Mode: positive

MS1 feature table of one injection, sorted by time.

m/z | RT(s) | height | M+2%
633.187 | 680 | 4.2e1 | -
143.957 | 680 | 3.9e1 | -
158.957 | 681 | 7.1e1 | -
580.276 | 681 | 3.8e1 | -
619.238 | 681 | 3.4e1 | -
482.311 | 682 | 3.5e1 | -
130.967 | 682 | 2.9e1 | -
596.300 | 682 | 2.1e1 | -
240.093 | 682 | 2.1e1 | -
561.261 | 683 | 2.9e1 | -
113.013 | 683 | 1.8e1 | -
601.243 | 683 | 4.7e1 | -
113.961 | 683 | 4.4e1 | -
523.271 | 684 | 8.1e1 | -
182.969 | 684 | 2.8e1 | -
637.165 | 684 | 2.2e1 | -
261.216 | 684 | 3.5e1 | -
111.516 | 685 | 3.2e1 | -
498.292 | 685 | 2.4e1 | -
460.271 | 685 | 3.4e1 | -
488.229 | 686 | 5.0e1 | -
130.962 | 686 | 2.4e1 | -
288.619 | 686 | 2.2e1 | -
489.252 | 687 | 3.8e1 | -
259.202 | 687 | 3.1e1 | -
186.953 | 687 | 3.2e1 | -
287.619 | 687 | 2.7e1 | -
401.280 | 687 | 2.0e1 | -
128.950 | 688 | 3.4e1 | -
632.177 | 688 | 3.3e1 | -
528.225 | 688 | 2.7e1 | -
470.230 | 689 | 2.9e1 | -
115.962 | 689 | 2.8e1 | -
558.146 | 689 | 2.3e1 | -
563.173 | 689 | 2.2e1 | -
460.278 | 689 | 2.9e1 | -
633.188 | 689 | 2.9e1 | -
497.292 | 690 | 4.9e1 | -
471.236 | 690 | 3.6e1 | -
184.980 | 690 | 3.1e1 | -
982.513 | 690 | 2.1e1 | -
452.232 | 690 | 4.9e1 | -
635.176 | 690 | 4.5e1 | -
241.879 | 690 | 2.1e1 | -
527.222 | 691 | 8.8e1 | -
336.253 | 691 | 7.1e1 | -
532.334 | 691 | 6.1e1 | -
580.265 | 691 | 5.3e1 | -
334.234 | 691 | 3.6e1 | -
511.244 | 691 | 3.4e1 | -
530.239 | 691 | 2.7e1 | -
488.237 | 692 | 5.4e1 | -
500.258 | 692 | 3.2e1 | -
470.224 | 692 | 3.3e1 | -
112.511 | 692 | 2.4e1 | -
262.216 | 692 | 2.0e1 | -
412.195 | 693 | 3.3e1 | -
539.284 | 693 | 4.5e1 | -
275.196 | 693 | 1.9e1 | -
507.253 | 694 | 5.4e1 | -
568.214 | 694 | 3.5e1 | -
1051.579 | 694 | 3.0e1 | -
460.270 | 694 | 2.3e1 | -
569.216 | 694 | 2.7e1 | -
601.243 | 694 | 2.5e1 | -
401.278 | 695 | 2.1e1 | -
488.231 | 695 | 6.1e1 | -
243.206 | 695 | 1.9e1 | -
546.334 | 696 | 3.1e1 | -
532.336 | 696 | 6.1e1 | -
143.955 | 696 | 2.9e1 | -
154.987 | 696 | 2.4e1 | -
515.302 | 696 | 2.0e1 | -
184.981 | 697 | 2.6e1 | -
511.226 | 697 | 2.1e1 | -
501.268 | 697 | 2.1e1 | -
542.305 | 697 | 8.3e1 | -
569.230 | 697 | 2.9e1 | -
508.259 | 697 | 2.0e1 | -
140.994 | 697 | 1.9e1 | -
619.255 | 698 | 4.4e1 | -
452.224 | 698 | 4.1e1 | -
130.966 | 699 | 2.0e1 | -
571.224 | 699 | 2.0e1 | -
111.518 | 699 | 3.3e1 | -
561.175 | 699 | 3.1e1 | -
186.954 | 699 | 3.1e1 | -
579.271 | 700 | 8.0e1 | -
528.224 | 700 | 2.7e1 | -
507.258 | 701 | 6.1e1 | -
529.233 | 701 | 6.0e1 | -
141.958 | 701 | 5.1e1 | -
471.240 | 701 | 3.0e1 | -
619.265 | 702 | 3.9e1 | -
184.977 | 702 | 2.9e1 | -
113.963 | 702 | 4.7e1 | -
580.269 | 702 | 3.0e1 | -
140.990 | 703 | 2.1e1 | -
111.515 | 703 | 3.0e1 | -
522.273 | 704 | 8.9e1 | -
139.987 | 704 | 4.4e1 | -
454.280 | 704 | 3.3e1 | -
186.958 | 704 | 3.2e1 | -
597.283 | 705 | 5.9e1 | -
139.982 | 705 | 4.0e1 | -
115.962 | 706 | 3.6e1 | -
154.970 | 706 | 2.2e1 | -
128.950 | 707 | 3.1e1 | -
112.516 | 708 | 2.2e1 | -
128.947 | 709 | 2.9e1 | -
523.274 | 710 | 3.7e1 | -
496.326 | 710 | 9.0e1 | -
130.962 | 710 | 2.8e1 | -
616.441 | 713 | 2.0e1 | -
489.243 | 713 | 5.4e1 | -
507.253 | 714 | 2.5e1 | -
489.252 | 714 | 6.1e1 | -
528.399 | 716 | 6.3e1 | -
471.232 | 716 | 2.5e1 | -
158.957 | 716 | 6.4e1 | -
455.202 | 716 | 4.4e1 | -
433.219 | 717 | 6.4e1 | -
113.961 | 717 | 4.8e1 | -
112.516 | 717 | 2.3e1 | -
528.391 | 718 | 7.7e1 | -
141.959 | 718 | 6.1e1 | -
572.429 | 718 | 4.2e1 | -
140.993 | 718 | 2.9e1 | -
143.955 | 718 | 4.0e1 | -
533.352 | 719 | 6.4e1 | -
423.323 | 719 | 7.3e1 | -
577.373 | 719 | 3.2e1 | -
380.310 | 720 | 6.5e1 | -
467.344 | 720 | 4.5e1 | -
359.248 | 720 | 2.0e1 | -
423.316 | 720 | 8.5e1 | -
410.338 | 720 | 7.1e1 | -
503.337 | 720 | 3.1e1 | -
542.411 | 721 | 1.8e1 | -
336.273 | 722 | 8.2e1 | -
380.314 | 722 | 7.5e1 | -
533.344 | 722 | 6.2e1 | -
291.246 | 723 | 6.7e1 | -
433.224 | 723 | 6.4e1 | -
130.964 | 723 | 1.8e1 | -
349.285 | 723 | 3.8e1 | -
261.214 | 723 | 2.5e1 | -
241.876 | 723 | 2.4e1 | -
113.011 | 723 | 2.2e1 | -
128.944 | 723 | 2.2e1 | -
182.966 | 724 | 3.1e1 | -
542.404 | 724 | 1.8e1 | -
446.307 | 724 | 6.6e1 | -
498.382 | 724 | 4.2e1 | -
468.358 | 724 | 3.1e1 | -
140.993 | 724 | 2.7e1 | -
410.333 | 725 | 8.0e1 | -
158.959 | 725 | 5.9e1 | -
184.981 | 725 | 3.9e1 | -
503.347 | 725 | 3.5e1 | -
100.008 | 725 | 1.9e1 | -
145.949 | 725 | 1.8e1 | -
459.320 | 725 | 6.8e1 | -
528.399 | 725 | 6.7e1 | -
269.198 | 725 | 3.9e1 | -
327.238 | 726 | 6.3e1 | -
328.247 | 726 | 2.2e1 | -
533.352 | 726 | 5.1e1 | -
143.959 | 726 | 3.8e1 | -
112.512 | 726 | 2.6e1 | -
128.951 | 726 | 2.4e1 | -
366.314 | 727 | 8.3e1 | -
441.353 | 727 | 3.3e1 | -
367.317 | 727 | 2.0e1 | -
349.282 | 727 | 5.5e1 | -
397.326 | 727 | 2.9e1 | -
507.265 | 727 | 2.7e1 | -
490.320 | 727 | 2.3e1 | -
336.277 | 728 | 7.4e1 | -
322.285 | 728 | 2.9e1 | -
366.316 | 728 | 8.1e1 | -
291.249 | 728 | 5.0e1 | -
393.300 | 728 | 3.7e1 | -
140.990 | 728 | 2.4e1 | -
350.299 | 728 | 2.1e1 | -
402.279 | 729 | 8.6e1 | -
154.968 | 729 | 2.7e1 | -
455.277 | 729 | 8.4e1 | -
518.310 | 729 | 7.1e1 | -
141.961 | 729 | 6.6e1 | -
283.220 | 729 | 2.1e1 | -
261.221 | 729 | 1.9e1 | -
537.323 | 731 | 3.2e1 | -
493.301 | 731 | 3.7e1 | -
455.285 | 732 | 8.5e1 | -
139.986 | 732 | 5.9e1 | -
128.947 | 733 | 2.9e1 | -
327.244 | 734 | 8.2e1 | -
184.982 | 734 | 5.2e1 | -
349.283 | 734 | 4.3e1 | -
305.264 | 734 | 2.0e1 | -
165.988 | 734 | 1.9e1 | -
145.949 | 735 | 2.5e1 | -
579.275 | 736 | 5.9e1 | -
433.224 | 736 | 3.0e1 | -
113.013 | 736 | 2.6e1 | -
140.994 | 736 | 2.6e1 | -
449.270 | 737 | 3.7e1 | -
405.254 | 737 | 2.7e1 | -
223.987 | 737 | 2.1e1 | -
110.015 | 739 | 4.2e1 | -
186.963 | 742 | 4.2e1 | -
128.950 | 742 | 3.0e1 | -
113.009 | 742 | 2.1e1 | -
433.225 | 743 | 2.6e1 | -
415.293 | 743 | 3.8e1 | -
223.987 | 743 | 2.4e1 | -
184.982 | 744 | 5.0e1 | -
140.990 | 744 | 3.9e1 | -
556.419 | 746 | 2.1e1 | -
154.971 | 746 | 3.6e1 | -
143.956 | 747 | 5.4e1 | -
517.356 | 747 | 2.9e1 | -
433.218 | 748 | 2.3e1 | -
145.949 | 748 | 2.2e1 | -
512.406 | 748 | 3.0e1 | -
481.298 | 748 | 1.9e1 | -
113.960 | 749 | 3.6e1 | -
113.010 | 749 | 3.0e1 | -
561.371 | 749 | 3.7e1 | -
556.426 | 750 | 2.8e1 | -
241.882 | 750 | 2.5e1 | -
110.015 | 750 | 3.9e1 | -
523.347 | 751 | 8.0e1 | -
243.878 | 752 | 2.2e1 | -
544.319 | 752 | 2.1e1 | -
518.358 | 752 | 2.0e1 | -
517.357 | 754 | 6.5e1 | -
301.133 | 754 | 4.8e1 | -
182.961 | 754 | 4.5e1 | -
165.981 | 755 | 2.4e1 | -
335.251 | 755 | 3.1e1 | -
113.012 | 755 | 2.7e1 | -
468.383 | 756 | 3.8e1 | -
243.876 | 757 | 2.4e1 | -
451.347 | 758 | 2.5e1 | -
101.069 | 758 | 2.0e1 | -
241.880 | 758 | 2.0e1 | -
182.965 | 761 | 4.3e1 | -
165.982 | 761 | 2.0e1 | -
112.514 | 761 | 3.8e1 | -
145.954 | 761 | 2.3e1 | -
335.246 | 761 | 2.0e1 | -
138.971 | 762 | 2.0e1 | -
468.375 | 762 | 4.7e1 | -
115.964 | 762 | 2.9e1 | -
243.880 | 764 | 2.5e1 | -
182.961 | 764 | 4.6e1 | -
474.327 | 764 | 3.5e1 | -
113.015 | 764 | 2.9e1 | -
407.320 | 765 | 2.6e1 | -
128.947 | 765 | 2.2e1 | -
184.982 | 765 | 5.7e1 | -
223.982 | 765 | 3.8e1 | -
137.961 | 765 | 2.0e1 | -
407.325 | 766 | 3.1e1 | -
139.984 | 766 | 7.3e1 | -
112.512 | 767 | 3.2e1 | -
517.353 | 767 | 2.9e1 | -
241.877 | 768 | 2.4e1 | -
182.957 | 769 | 4.4e1 | -
141.979 | 769 | 3.9e1 | -
113.965 | 770 | 3.3e1 | -
386.277 | 770 | 3.0e1 | -
424.352 | 770 | 2.6e1 | -
101.066 | 770 | 1.8e1 | -
165.983 | 770 | 2.1e1 | -
182.964 | 771 | 4.7e1 | -
407.329 | 771 | 3.0e1 | -
363.303 | 772 | 4.2e1 | -
407.321 | 772 | 1.9e1 | -
113.961 | 773 | 3.5e1 | -
158.958 | 773 | 3.8e1 | -
386.289 | 773 | 2.6e1 | -
141.954 | 774 | 4.5e1 | -
141.984 | 774 | 2.3e1 | -
341.252 | 775 | 3.3e1 | -
241.878 | 775 | 2.8e1 | -
165.984 | 775 | 2.5e1 | -
142.983 | 776 | 2.2e1 | -
139.981 | 776 | 7.2e1 | -
158.962 | 776 | 4.7e1 | -
223.981 | 777 | 2.8e1 | -
182.961 | 778 | 4.9e1 | -
140.989 | 778 | 3.8e1 | -
338.262 | 779 | 3.6e1 | -
335.251 | 779 | 3.1e1 | -
549.398 | 779 | 2.3e1 | -
112.514 | 780 | 3.0e1 | -
509.267 | 781 | 4.0e1 | -
223.983 | 781 | 3.1e1 | -
531.253 | 782 | 6.2e1 | -
873.495 | 782 | 3.1e1 | -
128.949 | 782 | 2.1e1 | -
141.979 | 783 | 3.6e1 | -
545.372 | 783 | 1.9e1 | -
101.505 | 783 | 1.9e1 | -
145.950 | 784 | 3.3e1 | -
241.879 | 784 | 2.0e1 | -
531.388 | 784 | 7.2e1 | -
549.403 | 784 | 2.9e1 | -
711.438 | 784 | 2.8e1 | -
570.439 | 784 | 2.1e1 | -
895.467 | 785 | 5.2e1 | -
143.954 | 785 | 5.0e1 | -
465.201 | 785 | 3.0e1 | -
896.484 | 785 | 2.8e1 | -
341.259 | 785 | 6.8e1 | -
531.379 | 785 | 6.3e1 | -
186.965 | 785 | 3.8e1 | -
491.270 | 785 | 2.8e1 | -
140.993 | 786 | 4.0e1 | -
101.068 | 787 | 2.3e1 | -
241.884 | 788 | 1.9e1 | -
509.277 | 789 | 4.5e1 | -
113.961 | 789 | 3.3e1 | -
154.964 | 789 | 2.7e1 | -
363.304 | 789 | 2.3e1 | -
165.980 | 789 | 2.0e1 | -
526.414 | 791 | 2.1e1 | -
142.984 | 791 | 1.8e1 | -
158.958 | 793 | 3.3e1 | -
184.981 | 795 | 6.7e1 | -
141.952 | 795 | 3.7e1 | -
507.320 | 795 | 2.0e1 | -
140.990 | 796 | 3.5e1 | -
139.985 | 797 | 8.3e1 | -
186.970 | 797 | 4.6e1 | -
458.225 | 797 | 1.9e1 | -
137.965 | 799 | 2.0e1 | -
154.965 | 799 | 3.4e1 | -
418.235 | 799 | 1.9e1 | -
186.971 | 801 | 4.2e1 | -
243.881 | 801 | 3.6e1 | -
492.159 | 801 | 2.0e1 | -
457.217 | 801 | 7.4e1 | -
263.228 | 801 | 3.1e1 | -
139.983 | 802 | 7.6e1 | -
145.950 | 802 | 2.7e1 | -
101.070 | 802 | 2.4e1 | -
491.152 | 802 | 4.3e1 | -
100.009 | 802 | 2.0e1 | -
487.341 | 803 | 5.2e1 | -
113.962 | 803 | 2.9e1 | -
435.238 | 803 | 5.5e1 | -
417.234 | 804 | 7.3e1 | -
182.959 | 804 | 6.2e1 | -
338.267 | 804 | 4.8e1 | -
138.969 | 804 | 2.1e1 | -
101.067 | 805 | 2.6e1 | -
165.983 | 805 | 2.0e1 | -
458.224 | 806 | 2.0e1 | -
338.270 | 806 | 3.3e1 | -
531.369 | 806 | 2.0e1 | -
139.986 | 807 | 8.5e1 | -
115.962 | 808 | 4.4e1 | -
182.963 | 808 | 6.2e1 | -
223.984 | 808 | 3.9e1 | -
145.953 | 808 | 3.5e1 | -
186.970 | 809 | 4.2e1 | -
143.956 | 810 | 6.6e1 | -
115.966 | 811 | 2.4e1 | -
141.981 | 813 | 3.8e1 | -
184.981 | 813 | 7.0e1 | -
182.955 | 813 | 6.0e1 | -
466.251 | 813 | 4.9e1 | -
537.179 | 813 | 3.8e1 | -
243.877 | 813 | 3.0e1 | -
541.163 | 814 | 4.0e1 | -
141.956 | 814 | 3.6e1 | -
144.979 | 814 | 2.0e1 | -
313.244 | 814 | 1.9e1 | -
302.971 | 814 | 4.9e1 | -
509.264 | 814 | 2.0e1 | -
145.951 | 815 | 2.7e1 | -
115.961 | 815 | 2.9e1 | -
987.500 | 816 | 2.8e1 | -
448.245 | 816 | 4.7e1 | -
443.322 | 816 | 3.9e1 | -
137.962 | 816 | 2.1e1 | -
291.602 | 816 | 1.9e1 | -
142.986 | 817 | 2.3e1 | -
491.257 | 817 | 2.9e1 | -
966.493 | 817 | 2.5e1 | -
182.959 | 818 | 5.9e1 | -
527.219 | 818 | 2.8e1 | -
536.170 | 818 | 2.4e1 | -
186.976 | 818 | 3.1e1 | -
457.216 | 818 | 3.0e1 | -
117.958 | 818 | 2.0e1 | -
